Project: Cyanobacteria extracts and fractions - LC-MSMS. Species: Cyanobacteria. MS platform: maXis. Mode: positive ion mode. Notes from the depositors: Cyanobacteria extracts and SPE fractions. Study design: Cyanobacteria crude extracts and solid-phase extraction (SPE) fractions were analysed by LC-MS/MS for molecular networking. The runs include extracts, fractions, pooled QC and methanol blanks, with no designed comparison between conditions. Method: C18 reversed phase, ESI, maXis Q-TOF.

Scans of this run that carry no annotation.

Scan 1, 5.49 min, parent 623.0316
(125.967 38); (269.925 47); (287.934 36); (289.931 58); (290.918 38); (311.936 40); (329.947 40); (331.944 123); (333.938 42); (351.952 76); (353.946 44); (373.956 36); (393.963 222); (413.971 118); (415.966 148); (455.982 188); (457.979 56); (475.989 211); (477.985 366); (478.987 41); (540.004 935); (541.005 87); (558.016 331); (559.019 37); (623.033 1000).

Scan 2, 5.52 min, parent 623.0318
(289.930 49); (290.915 35); (331.944 88); (351.950 72); (353.946 37); (393.963 159); (395.958 39); (413.970 112); (415.967 91); (455.983 122); (457.978 40); (475.990 166); (477.985 253); (540.004 782); (541.007 85); (558.015 232); (623.031 1000).

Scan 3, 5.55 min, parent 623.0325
(269.926 39); (287.936 37); (289.931 55); (331.944 107); (351.950 74); (373.957 41); (393.963 178); (395.960 42); (413.970 131); (415.965 117); (455.983 161); (457.977 51); (475.990 207); (477.985 306); (478.985 38); (540.004 895); (541.007 115); (558.013 263); (559.021 39); (623.032 1000).

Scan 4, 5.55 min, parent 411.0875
(124.058 35); (162.893 36); (222.991 33); (409.210 40); (411.087 1000).

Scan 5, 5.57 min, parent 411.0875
(134.901 23); (224.022 27); (274.861 21); (411.086 1000).

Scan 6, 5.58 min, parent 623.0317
(331.942 69); (351.949 59); (393.964 138); (413.970 111); (415.965 94); (455.983 141); (457.978 38); (475.990 137); (477.985 262); (540.004 784); (541.006 92); (558.015 264); (623.033 1000).

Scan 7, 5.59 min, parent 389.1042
(149.022 122); (151.001 36); (167.034 105); (207.014 248); (208.016 48); (208.995 36); (223.047 412); (224.046 57); (225.026 1000); (226.026 207); (227.020 71); (229.000 31); (281.040 141); (282.034 33); (283.012 59); (285.011 36); (299.049 364); (300.050 44); (301.048 53).

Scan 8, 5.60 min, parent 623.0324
(289.931 66); (290.915 39); (291.927 39); (331.944 114); (351.952 52); (353.947 41); (393.964 176); (413.972 136); (415.965 116); (455.984 175); (457.981 51); (475.989 225); (477.985 330); (478.983 46); (540.003 891); (541.008 120); (558.016 278); (623.032 1000).

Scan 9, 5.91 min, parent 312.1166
(204.915 31); (214.067 35); (229.085 47); (235.075 38); (236.081 83); (237.103 98); (242.095 57); (243.089 78); (246.109 66); (250.095 1000); (251.101 155); (264.095 111); (265.102 75); (310.304 31).

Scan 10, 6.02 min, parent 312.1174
(235.073 44); (236.092 100); (237.102 44); (243.086 34); (249.088 34); (250.094 1000); (251.100 55); (264.094 122).

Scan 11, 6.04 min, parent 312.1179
(119.058 36); (208.083 48); (214.087 34); (223.090 32); (228.077 70); (228.101 57); (229.086 56); (235.087 50); (236.085 88); (237.100 65); (241.275 34); (242.074 42); (243.089 71); (249.090 123); (250.095 1000); (251.102 104); (263.086 43); (264.094 107); (273.100 35); (310.301 50).

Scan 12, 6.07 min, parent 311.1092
(221.091 55); (226.080 34); (228.083 47); (234.063 35); (235.090 83); (236.094 48); (241.073 74); (242.081 86); (249.088 1000); (250.094 222); (258.093 30); (263.088 152); (268.292 32); (279.099 44).

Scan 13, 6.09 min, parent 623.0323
(289.931 50); (291.926 38); (331.943 88); (333.941 37); (351.951 72); (393.963 167); (395.959 38); (413.970 98); (415.966 124); (455.982 177); (457.980 48); (475.988 169); (477.985 318); (478.984 40); (540.004 870); (541.008 99); (558.016 279); (621.237 51); (623.031 1000).

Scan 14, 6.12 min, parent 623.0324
(289.930 61); (331.944 107); (351.953 67); (353.949 45); (393.964 180); (413.971 96); (415.967 98); (455.983 142); (457.981 53); (475.990 183); (477.985 341); (478.984 37); (540.003 883); (541.009 92); (558.015 296); (559.017 45); (623.032 1000).

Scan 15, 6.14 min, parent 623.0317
(125.967 38); (269.923 44); (289.930 55); (290.914 45); (331.943 77); (333.939 35); (351.952 69); (353.948 37); (373.956 35); (393.964 176); (413.970 137); (415.965 113); (455.982 167); (457.978 48); (475.989 175); (477.984 292); (540.003 782); (541.005 101); (558.014 268); (623.032 1000).

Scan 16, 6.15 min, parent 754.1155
(116.026 51); (317.959 56); (318.958 42); (320.955 38); (502.014 335); (503.017 863); (504.017 1000); (505.020 322); (506.017 917); (507.018 208); (508.015 256); (754.121 61).

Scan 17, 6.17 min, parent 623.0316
(269.924 43); (289.931 54); (290.915 38); (331.944 90); (351.950 80); (353.945 37); (393.964 217); (395.959 39); (413.969 124); (415.966 116); (455.983 167); (457.978 62); (475.990 208); (477.985 341); (540.003 841); (541.008 97); (558.015 254); (559.018 38); (623.031 1000).

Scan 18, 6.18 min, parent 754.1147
(116.026 49); (288.917 40); (316.957 32); (317.955 55); (318.956 69); (320.964 70); (437.191 60); (502.016 489); (503.018 762); (504.017 1000); (505.019 313); (506.015 676); (507.020 191); (508.018 411); (751.526 33); (754.116 77).

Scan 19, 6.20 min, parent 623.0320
(269.922 36); (289.931 76); (291.927 45); (331.944 99); (351.951 89); (353.946 47); (373.957 37); (393.964 218); (395.960 43); (413.970 125); (415.965 104); (455.982 193); (457.980 50); (475.990 191); (477.985 353); (540.003 890); (541.006 112); (558.016 268); (559.015 41); (623.032 1000).

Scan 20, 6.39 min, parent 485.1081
(282.928 40); (485.107 1000).

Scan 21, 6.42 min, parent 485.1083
(223.048 5); (251.028 7); (301.049 5); (485.109 1000).

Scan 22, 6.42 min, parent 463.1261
(73.015 31); (149.022 71); (167.033 48); (207.015 203); (208.014 53); (223.047 673); (224.047 145); (225.027 885); (226.027 197); (227.023 97); (266.987 70); (281.038 384); (282.039 112); (283.022 122); (284.997 166); (286.000 32); (297.070 46); (299.050 1000); (300.050 300); (301.048 167); (302.051 40); (355.061 102); (356.062 35); (359.019 31).

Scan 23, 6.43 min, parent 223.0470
(137.943 120); (149.021 153); (190.982 878); (191.981 151); (207.013 722); (208.013 378); (208.993 1000); (209.997 279); (210.994 164).

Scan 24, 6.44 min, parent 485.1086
(160.934 8); (356.056 7); (485.109 1000).

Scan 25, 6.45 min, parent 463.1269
(73.014 39); (91.028 33); (149.021 71); (167.035 93); (207.013 166); (208.995 32); (209.014 42); (223.047 420); (224.046 118); (225.026 880); (226.027 196); (227.020 126); (265.008 32); (266.983 42); (281.039 340); (282.040 199); (283.024 118); (284.999 168); (287.003 33); (299.051 1000); (300.050 328); (301.049 130); (355.060 73); (359.021 31).

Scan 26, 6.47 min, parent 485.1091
(90.947 38); (128.931 62); (168.996 37); (292.909 36); (311.156 37); (485.107 1000).

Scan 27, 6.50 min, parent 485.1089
(232.906 69); (282.929 55); (485.109 1000).

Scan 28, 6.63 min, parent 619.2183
(269.923 51); (289.930 75); (290.916 44); (331.945 135); (351.950 90); (393.964 186); (413.970 166); (415.966 134); (455.982 181); (457.976 77); (471.213 110); (472.221 578); (473.226 203); (474.237 166); (475.239 51); (475.989 205); (477.985 444); (487.208 115); (488.217 163); (489.221 62); (490.233 49); (497.193 144); (498.200 218); (499.206 171); (500.215 63); (515.204 99); (532.208 623); (533.212 218); (534.219 195); (535.226 49); (540.004 1000); (541.006 65); (558.015 318); (559.196 99); (560.201 64); (619.219 568).

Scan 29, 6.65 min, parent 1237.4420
(532.207 39); (619.219 1000); (620.222 372); (621.233 582); (622.237 195); (623.241 33).

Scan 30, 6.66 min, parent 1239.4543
(534.224 32); (619.219 474); (620.222 194); (621.234 1000); (622.237 375); (623.241 75).

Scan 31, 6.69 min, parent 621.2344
(393.964 50); (445.234 38); (455.982 45); (472.221 127); (473.228 174); (474.237 1000); (475.241 344); (475.989 50); (476.243 57); (477.985 106); (488.216 45); (489.225 145); (490.232 239); (491.236 70); (498.201 36); (499.209 192); (500.216 292); (501.223 155); (502.228 35); (516.213 36); (517.221 114); (518.224 51); (532.209 109); (533.214 43); (533.248 32); (534.224 908); (535.227 333); (536.230 66); (540.004 237); (549.249 31); (558.015 78); (561.212 173); (562.216 77); (577.244 39); (619.218 87); (621.234 865).

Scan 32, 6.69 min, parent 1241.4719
(534.224 39); (619.219 135); (620.222 67); (621.235 1000); (622.238 412); (623.241 86).

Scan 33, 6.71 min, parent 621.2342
(289.931 75); (331.942 95); (351.952 86); (393.963 224); (413.969 157); (415.965 118); (455.983 187); (457.978 60); (472.221 298); (473.227 208); (474.237 725); (475.240 245); (475.989 200); (477.986 357); (487.209 55); (488.218 91); (489.224 158); (490.231 187); (491.235 68); (497.194 64); (498.200 112); (499.209 183); (500.216 215); (501.222 109); (517.220 103); (532.208 281); (533.212 101); (534.225 729); (535.227 279); (540.004 1000); (541.007 109); (558.015 321); (561.210 118); (562.218 57); (619.219 227); (621.234 662).

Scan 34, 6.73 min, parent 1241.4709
(532.205 32); (619.219 335); (620.221 198); (621.234 1000); (622.239 406); (623.238 96).

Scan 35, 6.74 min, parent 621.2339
(269.922 46); (289.932 58); (331.943 114); (351.950 70); (373.954 46); (393.963 203); (395.959 53); (413.971 133); (415.967 146); (455.984 198); (457.977 59); (472.221 158); (473.226 109); (474.237 403); (475.241 156); (475.990 221); (477.987 365); (488.216 52); (489.225 83); (490.231 103); (498.196 59); (499.208 121); (500.217 118); (501.221 76); (517.217 67); (532.209 161); (533.211 70); (534.224 437); (535.228 167); (540.004 1000); (541.006 98); (558.015 313); (559.019 50); (561.211 68); (619.218 127); (621.233 385).

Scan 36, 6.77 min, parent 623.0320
(125.967 40); (289.931 54); (290.914 50); (291.926 42); (331.944 94); (351.950 52); (393.963 172); (413.969 140); (415.964 124); (455.982 186); (457.977 63); (473.227 41); (474.238 207); (475.236 54); (475.989 210); (477.984 353); (489.224 47); (490.231 54); (499.205 44); (500.218 52); (534.222 227); (535.227 76); (540.004 882); (541.006 122); (558.016 300); (559.019 37); (621.235 186); (623.032 1000).

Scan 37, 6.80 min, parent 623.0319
(269.922 41); (289.931 54); (309.940 37); (331.944 106); (351.950 78); (373.958 37); (393.964 182); (395.961 37); (413.970 122); (415.966 131); (455.983 180); (457.978 41); (473.227 36); (474.235 104); (475.990 172); (477.985 287); (478.985 36); (500.217 41); (534.223 132); (535.228 43); (540.004 849); (541.005 94); (558.015 242); (621.235 105); (623.031 1000).

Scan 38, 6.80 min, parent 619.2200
(287.935 41); (289.930 58); (290.915 38); (291.924 44); (311.938 43); (331.943 100); (351.951 81); (353.945 36); (373.956 32); (393.964 244); (395.957 30); (413.971 123); (415.967 156); (455.981 181); (457.977 81); (472.221 81); (473.225 57); (474.235 155); (475.239 42); (475.989 220); (477.985 405); (478.978 35); (489.224 46); (490.236 35); (499.208 41); (500.213 36); (532.209 106); (533.217 39); (534.224 153); (535.223 54); (540.005 1000); (541.008 121); (558.014 382); (619.218 91).

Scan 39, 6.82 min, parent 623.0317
(287.936 40); (289.931 54); (290.914 39); (291.926 47); (331.944 121); (333.940 49); (351.951 84); (353.948 45); (393.964 198); (395.959 41); (413.969 109); (415.967 127); (455.983 160); (457.976 66); (474.237 65); (475.238 40); (475.988 184); (477.986 384); (478.986 38); (534.223 89); (540.004 903); (541.006 114); (558.015 266); (621.236 79); (623.032 1000).

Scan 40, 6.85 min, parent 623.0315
(269.923 39); (289.932 67); (329.946 41); (331.943 111); (351.953 71); (353.946 41); (393.963 190); (413.970 107); (415.967 118); (455.982 177); (457.977 53); (474.239 54); (475.988 172); (477.985 368); (534.225 74); (540.004 895); (541.009 97); (558.015 266); (621.233 44); (623.032 1000).
